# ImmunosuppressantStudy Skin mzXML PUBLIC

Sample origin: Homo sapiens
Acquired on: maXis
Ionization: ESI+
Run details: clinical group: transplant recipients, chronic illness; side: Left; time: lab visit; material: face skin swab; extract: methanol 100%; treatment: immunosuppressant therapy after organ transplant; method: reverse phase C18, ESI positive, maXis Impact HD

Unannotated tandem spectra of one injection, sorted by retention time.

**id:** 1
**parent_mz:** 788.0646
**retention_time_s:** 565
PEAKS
(133.0866,3%) | (177.1105,2%) | (283.2632,100%) | (284.2659,21%)
(285.2687,3%) | (311.2946,92%) | (312.2973,22%) | (313.2986,4%)
(333.1910,2%) | (377.2135,3%) | (421.2419,3%) | (785.5517,11%)
(786.0488,10%) | (786.5541,5%) | (788.0659,3%)

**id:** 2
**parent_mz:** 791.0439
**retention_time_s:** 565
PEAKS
(95.0860,2%) | (283.2628,100%) | (284.2668,21%) | (285.2701,4%)
(311.2945,88%) | (312.2979,26%) | (313.3009,4%) | (333.1893,4%)
(377.2137,7%) | (421.2398,4%) | (471.2909,3%) | (513.3411,2%)
(788.0621,4%) | (788.5648,4%) | (789.0682,4%) | (791.0441,84%)

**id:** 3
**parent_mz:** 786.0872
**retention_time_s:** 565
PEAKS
(133.0861,3%) | (177.1118,3%) | (283.2635,100%) | (284.2661,19%)
(285.2683,2%) | (311.2947,97%) | (312.2977,21%) | (313.2977,2%)
(377.2135,3%)

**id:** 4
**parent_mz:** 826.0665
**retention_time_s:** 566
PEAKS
(87.0457,3%) | (95.0835,3%) | (133.0850,8%) | (134.0879,3%)
(227.1996,7%) | (255.2309,86%) | (256.2360,10%) | (257.2419,3%)
(283.2623,100%) | (284.2650,26%) | (309.2754,7%) | (311.2926,32%)
(312.2968,8%) | (327.2896,3%) | (333.1828,6%) | (351.2369,3%)
(355.0680,3%) | (377.2156,7%) | (379.2237,3%) | (421.2440,5%)
(429.2476,4%) | (503.3290,3%) | (790.5413,17%) | (791.0399,10%)
(791.5441,3%) | (792.0406,4%) | (793.5468,3%) | (812.6611,3%)
(822.5847,3%) | (823.1282,3%) | (823.5167,3%) | (823.5668,4%)
(823.5831,4%) | (823.7028,4%) | (824.0677,4%) | (826.0604,12%)

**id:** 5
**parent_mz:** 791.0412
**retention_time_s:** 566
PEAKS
(283.2622,88%) | (284.2654,19%) | (285.2705,3%) | (311.2937,82%)
(312.2973,19%) | (313.3010,3%) | (333.1877,3%) | (377.2127,5%)
(421.2379,3%) | (788.0604,3%) | (788.5635,4%) | (789.0662,4%)
(791.0418,100%)

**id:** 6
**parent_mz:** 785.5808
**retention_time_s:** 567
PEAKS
(133.0855,3%) | (283.2627,100%) | (284.2658,17%) | (311.2936,96%)
(312.2970,19%) | (377.2133,3%) | (421.2380,2%)

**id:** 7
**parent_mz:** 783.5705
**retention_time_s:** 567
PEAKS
(117.0911,2%) | (133.0855,4%) | (173.1528,5%) | (177.1120,2%)
(231.1948,2%) | (283.2625,100%) | (284.2657,18%) | (311.2939,91%)
(312.2968,18%) | (377.2129,2%)

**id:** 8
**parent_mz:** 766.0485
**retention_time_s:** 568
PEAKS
(133.0864,3%) | (177.1111,3%) | (283.2621,93%) | (284.2658,18%)
(285.2677,2%) | (311.2935,100%) | (312.2962,22%) | (313.2987,4%)
(333.1886,3%) | (377.2118,3%) | (763.5677,2%) | (764.1835,3%)
(766.0500,2%)

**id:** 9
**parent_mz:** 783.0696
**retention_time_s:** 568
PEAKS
(115.1133,3%) | (117.0908,3%) | (133.0864,8%) | (173.1539,5%)
(177.1108,3%) | (231.1942,4%) | (255.2313,12%) | (256.2355,3%)
(283.2623,100%) | (284.2655,15%) | (311.2931,78%) | (312.2970,15%)
(313.2997,2%)

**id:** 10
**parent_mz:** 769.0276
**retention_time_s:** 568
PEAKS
(95.0857,3%) | (177.1111,2%) | (262.2512,2%) | (283.2620,100%)
(284.2653,25%) | (285.2683,3%) | (311.2939,95%) | (312.2963,24%)
(313.2987,4%) | (333.1871,4%) | (377.2150,7%) | (378.2171,3%)
(421.2409,3%) | (485.2915,3%) | (766.0479,5%) | (766.5509,2%)
(767.0530,3%) | (769.0274,91%)

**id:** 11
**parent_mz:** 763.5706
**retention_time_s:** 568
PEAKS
(133.0852,3%) | (177.1097,2%) | (283.2621,100%) | (284.2657,16%)
(311.2937,90%) | (312.2971,19%) | (313.2979,3%) | (377.2126,3%)

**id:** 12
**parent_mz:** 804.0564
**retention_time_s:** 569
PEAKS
(133.0869,5%) | (209.1875,2%) | (211.1999,2%) | (227.1998,15%)
(255.2312,65%) | (256.2347,10%) | (257.2365,2%) | (281.2480,3%)
(283.2621,100%) | (284.2646,18%) | (285.2667,4%) | (289.1618,2%)
(309.2803,4%) | (310.2783,2%) | (311.2922,44%) | (312.3008,7%)
(313.3015,2%) | (331.1676,2%) | (377.2149,7%) | (427.2666,3%)
(457.2760,3%) | (768.5200,4%) | (769.0203,5%) | (769.5272,3%)
(801.5767,7%) | (802.5527,2%) | (804.0610,5%)

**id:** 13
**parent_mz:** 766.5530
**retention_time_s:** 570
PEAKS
(283.2632,96%) | (284.2663,21%) | (285.2695,2%) | (311.2944,100%)
(312.2975,21%) | (313.3001,3%) | (377.2138,5%) | (763.0092,3%)
(763.5171,3%) | (766.5500,3%)

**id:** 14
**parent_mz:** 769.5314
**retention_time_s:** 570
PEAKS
(283.2628,95%) | (284.2659,25%) | (285.2696,3%) | (311.2944,84%)
(312.2975,25%) | (313.3007,2%) | (333.1879,4%) | (377.2140,5%)
(421.2420,4%) | (766.0482,4%) | (766.5518,6%) | (767.0530,2%)
(767.5468,3%) | (769.5316,100%)

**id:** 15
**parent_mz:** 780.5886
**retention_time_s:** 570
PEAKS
(115.1116,8%) | (117.0907,7%) | (133.0872,7%) | (133.1116,3%)
(173.1541,20%) | (175.1331,4%) | (177.1120,6%) | (211.2052,4%)
(227.2003,19%) | (231.1973,6%) | (233.1758,6%) | (255.2315,84%)
(256.2355,12%) | (257.2347,3%) | (283.2630,100%) | (284.2656,20%)
(289.2354,3%) | (291.2131,2%) | (311.2942,35%) | (312.2949,5%)
(333.1911,4%) | (371.2370,3%) | (377.2138,5%) | (421.2406,3%)
(429.2763,3%) | (445.3132,2%) | (487.2825,2%) | (645.4435,3%)
(777.5328,3%) | (777.5770,4%) | (778.5604,4%) | (778.9988,2%)
(780.5852,3%)

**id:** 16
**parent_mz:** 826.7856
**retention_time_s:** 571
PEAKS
(89.0584,6%) | (133.0836,11%) | (177.1122,5%) | (187.1165,5%)
(221.1374,5%) | (255.2319,7%) | (283.2620,100%) | (284.2671,17%)
(285.2644,5%) | (305.1580,5%) | (309.2758,8%) | (310.2843,8%)
(311.2948,38%) | (312.3035,8%) | (325.2710,6%) | (355.0769,6%)
(377.2179,5%) | (411.1261,5%) | (421.2349,7%) | (427.2757,6%)
(445.3068,5%) | (487.2907,5%) | (515.3319,6%) | (569.3508,8%)
(570.3488,5%) | (571.3588,5%) | (656.3981,5%) | (741.9852,5%)
(768.5277,7%) | (769.0300,5%) | (790.5367,8%) | (791.0377,10%)
(791.5582,7%) | (823.2119,6%) | (823.7342,6%) | (824.5619,5%)

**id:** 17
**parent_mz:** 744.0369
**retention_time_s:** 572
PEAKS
(133.0861,4%) | (177.1125,2%) | (283.2634,94%) | (284.2673,22%)
(285.2679,3%) | (311.2946,100%) | (312.2983,20%) | (313.2991,4%)
(333.1871,3%) | (377.2162,4%) | (421.2399,2%) | (740.4977,9%)
(741.0010,14%) | (741.4991,7%) | (741.9995,3%)

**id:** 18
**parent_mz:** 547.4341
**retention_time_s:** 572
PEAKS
(81.0334,2%) | (81.0747,2%) | (133.1055,2%) | (159.1204,2%)
(223.9537,2%) | (263.1617,100%) | (264.1656,14%) | (264.2974,2%)
(265.1690,4%) | (545.3663,2%) | (547.4348,13%)

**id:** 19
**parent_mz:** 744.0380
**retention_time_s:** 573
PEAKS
(133.0867,3%) | (283.2634,99%) | (284.2663,22%) | (285.2697,2%)
(311.2947,100%) | (312.2978,22%) | (313.3008,3%) | (333.1888,2%)
(377.2141,2%) | (421.2391,3%) | (740.4970,10%) | (740.9976,17%)
(741.5032,7%) | (742.0032,3%) | (744.0380,3%)

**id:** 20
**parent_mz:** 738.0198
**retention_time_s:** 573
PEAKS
(133.0866,4%) | (177.1123,3%) | (227.2002,15%) | (228.2043,2%)
(255.2319,57%) | (256.2352,10%) | (283.2638,100%) | (284.2664,17%)
(311.2943,50%) | (312.2969,10%) | (333.1876,2%) | (377.2155,2%)

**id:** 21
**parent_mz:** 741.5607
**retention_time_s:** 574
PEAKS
(133.0866,2%) | (227.1997,2%) | (255.2322,6%) | (283.2636,100%)
(284.2664,16%) | (311.2946,88%) | (312.2978,17%) | (313.3010,2%)
(377.2145,2%)

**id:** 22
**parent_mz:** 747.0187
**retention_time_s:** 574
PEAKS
(283.2638,74%) | (284.2672,18%) | (285.2701,2%) | (311.2951,73%)
(312.2982,19%) | (313.3004,2%) | (333.1890,2%) | (377.2141,4%)
(421.2425,3%) | (744.0393,3%) | (744.5403,2%) | (745.0421,2%)
(747.0189,100%)

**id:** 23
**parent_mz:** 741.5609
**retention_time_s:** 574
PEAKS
(133.0865,3%) | (283.2636,99%) | (284.2667,18%) | (311.2951,100%)
(312.2983,19%) | (377.2144,3%)

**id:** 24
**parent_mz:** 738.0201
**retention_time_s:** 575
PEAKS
(89.0608,4%) | (133.0869,5%) | (177.1123,3%) | (227.2004,21%)
(228.2045,5%) | (255.2318,25%) | (256.2347,4%) | (283.2633,87%)
(284.2669,13%) | (285.2686,2%) | (311.2950,100%) | (312.2983,17%)
(377.2132,2%)

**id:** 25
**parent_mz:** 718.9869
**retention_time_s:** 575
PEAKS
(227.2004,13%) | (228.2053,2%) | (255.2320,43%) | (256.2362,12%)
(283.2635,100%) | (284.2669,19%) | (285.2716,3%) | (311.2945,69%)
(312.2974,15%) | (331.1758,2%) | (333.1895,4%) | (377.2168,5%)
(718.9863,63%)

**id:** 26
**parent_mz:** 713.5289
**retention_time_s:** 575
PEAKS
(89.0615,3%) | (133.0880,5%) | (177.1121,3%) | (211.2064,2%)
(227.2012,27%) | (228.2025,4%) | (239.2382,2%) | (255.2319,100%)
(256.2353,16%) | (257.2350,3%) | (283.2636,97%) | (284.2667,19%)
(285.2700,4%) | (311.2949,35%) | (312.2977,10%) | (333.1877,3%)
(377.2142,5%) | (421.2463,3%) | (713.5334,3%)

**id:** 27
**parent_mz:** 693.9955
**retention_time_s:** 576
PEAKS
(133.0860,2%) | (227.2016,9%) | (228.2041,3%) | (255.2326,93%)
(256.2354,20%) | (283.2637,100%) | (284.2669,20%) | (285.2704,3%)
(311.2964,8%) | (312.2990,4%) | (333.1879,4%) | (377.2137,5%)

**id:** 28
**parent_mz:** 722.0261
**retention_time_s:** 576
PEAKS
(133.0868,3%) | (283.2640,88%) | (284.2671,21%) | (285.2707,2%)
(311.2953,100%) | (312.2983,20%) | (313.3016,2%) | (377.2139,4%)
(718.4830,6%) | (718.9876,12%) | (719.4868,7%) | (719.9957,3%)

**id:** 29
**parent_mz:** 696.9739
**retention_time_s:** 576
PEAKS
(95.0859,3%) | (109.1022,3%) | (111.1181,3%) | (133.0875,2%)
(227.2012,16%) | (228.2038,3%) | (255.2325,78%) | (256.2357,19%)
(257.2372,2%) | (283.2638,100%) | (284.2671,19%) | (285.2719,4%)
(311.2947,28%) | (312.2967,6%) | (333.1889,5%) | (377.2147,9%)
(401.2301,3%) | (485.3065,2%) | (696.9751,95%)

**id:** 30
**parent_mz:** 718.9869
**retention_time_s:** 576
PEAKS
(133.0864,3%) | (177.1122,2%) | (227.2001,4%) | (255.2318,3%)
(283.2638,100%) | (284.2668,16%) | (311.2951,90%) | (312.2985,15%)
(313.3025,3%) | (377.2185,3%) | (718.9862,8%)

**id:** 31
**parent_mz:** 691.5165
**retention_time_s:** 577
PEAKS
(133.0871,3%) | (211.2067,3%) | (227.2015,25%) | (228.2027,4%)
(255.2330,100%) | (256.2354,20%) | (283.2635,95%) | (284.2668,18%)
(285.2696,3%) | (311.2944,32%) | (312.2987,5%) | (333.1888,6%)
(377.2183,4%) | (421.2451,3%) | (691.5109,2%)

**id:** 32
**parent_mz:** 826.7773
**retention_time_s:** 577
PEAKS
(85.1007,6%) | (89.0656,5%) | (133.0885,15%) | (164.1131,5%)
(177.1147,10%) | (217.1336,5%) | (221.1418,5%) | (223.1739,5%)
(255.2321,25%) | (256.2307,9%) | (281.2582,6%) | (283.1800,7%)
(283.2625,100%) | (284.2656,24%) | (295.9011,6%) | (311.2961,15%)
(312.3026,7%) | (356.0702,7%) | (357.0672,5%) | (377.2110,5%)
(421.2364,5%) | (463.2438,6%) | (515.3176,5%) | (544.3787,5%)
(595.8233,5%) | (663.6898,5%) | (724.5047,11%) | (724.9999,5%)
(729.1320,5%) | (746.5121,12%) | (761.5700,6%) | (815.3044,5%)
(823.5528,5%) | (823.6383,5%) | (824.5658,7%) | (824.6131,5%)

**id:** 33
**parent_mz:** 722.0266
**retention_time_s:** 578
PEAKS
(283.2639,100%) | (284.2669,16%) | (311.2950,90%) | (312.2985,19%)
(313.3008,3%) | (377.2147,2%) | (421.2424,2%)

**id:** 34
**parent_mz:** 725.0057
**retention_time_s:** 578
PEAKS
(283.2637,68%) | (284.2669,15%) | (285.2703,3%) | (311.2951,73%)
(312.2981,14%) | (313.3013,2%) | (333.1897,2%) | (377.2154,3%)
(421.2405,3%) | (722.0259,2%) | (725.0049,100%)

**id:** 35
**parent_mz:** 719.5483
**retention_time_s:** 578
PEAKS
(133.0860,2%) | (283.2638,100%) | (284.2668,15%) | (311.2953,99%)
(312.2978,18%) | (313.3006,2%) | (377.2155,2%)

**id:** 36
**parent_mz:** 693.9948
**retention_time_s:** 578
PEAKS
(87.0465,3%) | (89.0588,3%) | (95.0875,11%) | (123.1159,3%)
(133.0862,4%) | (171.9080,3%) | (175.1319,3%) | (217.1168,3%)
(227.2011,79%) | (227.2492,4%) | (228.2042,14%) | (229.2103,3%)
(237.1405,4%) | (255.1702,3%) | (255.2317,54%) | (256.2325,5%)
(283.1945,3%) | (283.2641,100%) | (284.2676,13%) | (311.2939,95%)
(312.2966,24%) | (333.1860,7%) | (377.2116,5%) | (380.2499,3%)
(408.7317,5%) | (416.2383,3%) | (457.2801,3%) | (544.3614,3%)
(660.4411,3%) | (690.5445,3%) | (691.2535,3%) | (691.4631,5%)
(692.4650,3%)

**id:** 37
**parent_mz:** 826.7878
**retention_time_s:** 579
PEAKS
(89.0638,9%) | (117.0921,10%) | (133.0878,13%) | (140.1227,6%)
(153.1241,10%) | (177.1101,12%) | (195.1766,7%) | (239.2443,6%)
(255.2322,18%) | (283.2633,100%) | (284.2662,30%) | (310.2633,6%)
(311.2945,40%) | (327.2877,6%) | (328.2954,7%) | (329.8777,6%)
(341.1892,9%) | (357.0667,7%) | (359.2176,6%) | (377.2170,9%)
(417.2420,7%) | (421.2393,10%) | (472.8984,7%) | (545.3365,6%)
(570.3442,7%) | (590.3810,8%) | (648.0880,6%) | (652.4424,7%)
(724.5123,12%) | (725.0035,21%) | (759.5696,8%) | (760.5731,6%)
(809.7258,6%) | (823.4729,9%) | (823.5336,11%) | (824.4385,9%)

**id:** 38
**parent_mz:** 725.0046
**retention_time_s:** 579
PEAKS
(95.0863,2%) | (255.2317,2%) | (283.2634,77%) | (284.2658,16%)
(285.2699,2%) | (311.2946,67%) | (312.2971,17%) | (313.2998,3%)
(333.1881,2%) | (377.2144,4%) | (421.2419,2%) | (723.5004,2%)
(725.0047,100%)

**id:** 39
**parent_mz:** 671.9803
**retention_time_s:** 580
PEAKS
(85.1024,4%) | (133.0840,3%) | (177.1104,4%) | (190.1322,4%)
(227.1276,3%) | (227.2014,75%) | (228.2044,11%) | (229.2029,3%)
(255.2322,71%) | (256.2363,21%) | (283.2630,100%) | (284.2672,25%)
(311.2946,81%) | (312.2957,24%) | (313.3021,4%) | (333.1732,15%)
(377.2121,7%) | (387.2106,3%) | (389.2304,4%) | (413.2531,3%)
(415.2877,3%) | (417.2680,5%) | (421.2426,3%) | (469.3138,4%)
(669.4373,9%) | (669.5260,4%) | (670.4503,3%)

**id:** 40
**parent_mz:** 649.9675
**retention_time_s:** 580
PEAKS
(95.0877,4%) | (109.1016,3%) | (133.0853,4%) | (227.2004,13%)
(228.2055,3%) | (255.2321,100%) | (256.2342,14%) | (257.2401,5%)
(283.2630,81%) | (284.2662,18%) | (285.2713,4%) | (289.1645,2%)
(299.2540,2%) | (311.2934,17%) | (312.2990,5%) | (333.1863,3%)
(377.2160,4%) | (421.2422,3%) | (647.4420,3%) | (647.4811,3%)
(647.7775,2%) | (648.1194,3%)
